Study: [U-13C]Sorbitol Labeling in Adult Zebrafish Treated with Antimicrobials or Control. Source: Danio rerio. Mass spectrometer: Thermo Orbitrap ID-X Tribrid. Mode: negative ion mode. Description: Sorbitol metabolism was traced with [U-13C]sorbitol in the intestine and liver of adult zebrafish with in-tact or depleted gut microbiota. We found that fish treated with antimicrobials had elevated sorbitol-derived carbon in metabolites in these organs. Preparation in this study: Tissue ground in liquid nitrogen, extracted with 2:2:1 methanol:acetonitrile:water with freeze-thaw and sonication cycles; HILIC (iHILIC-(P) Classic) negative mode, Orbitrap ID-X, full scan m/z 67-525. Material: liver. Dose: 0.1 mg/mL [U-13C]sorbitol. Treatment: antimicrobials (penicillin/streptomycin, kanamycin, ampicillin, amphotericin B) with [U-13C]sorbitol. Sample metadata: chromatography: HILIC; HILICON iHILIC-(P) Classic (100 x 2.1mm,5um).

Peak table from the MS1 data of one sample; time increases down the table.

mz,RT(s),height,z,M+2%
111.009,290,4.4e3,-,-
179.057,290,3.9e3,-,-
535.155,290,3.7e3,1,-
186.045,290,3.4e3,-,-
268.071,291,4.9e3,-,-
187.042,291,1.8e4,-,-
103.040,292,1.0e5,-,-
87.009,292,1.4e4,-,-
187.043,292,1.0e4,-,-
269.080,292,6.6e3,-,-
179.056,292,6.3e3,-,-
164.073,292,5.1e3,-,-
177.042,292,7.3e3,-,-
330.069,292,6.1e3,1,-
201.038,292,5.0e3,-,-
127.004,293,7.9e3,-,-
470.189,293,3.4e3,1,-
171.029,294,8.9e3,-,-
228.995,294,7.7e3,-,-
202.110,294,5.4e3,1,-
157.125,295,5.7e3,-,-
165.021,295,5.8e3,-,-
262.129,295,5.5e3,-,-
89.009,295,3.7e3,-,-
158.119,296,1.6e4,1,-
202.108,296,1.0e4,-,-
129.019,296,9.9e3,-,-
68.996,297,3.8e3,-,-
146.967,297,3.7e3,-,-
118.993,298,3.4e3,-,-
369.068,298,7.6e3,1,-
158.120,299,6.0e3,-,-
145.018,300,3.9e3,-,-
71.014,300,3.3e3,-,-
83.014,300,5.0e3,-,-
117.020,300,3.8e3,-,-
73.030,301,9.8e4,-,-
146.018,301,9.6e3,1,-
236.007,301,8.5e3,1,-
178.044,301,7.1e3,-,-
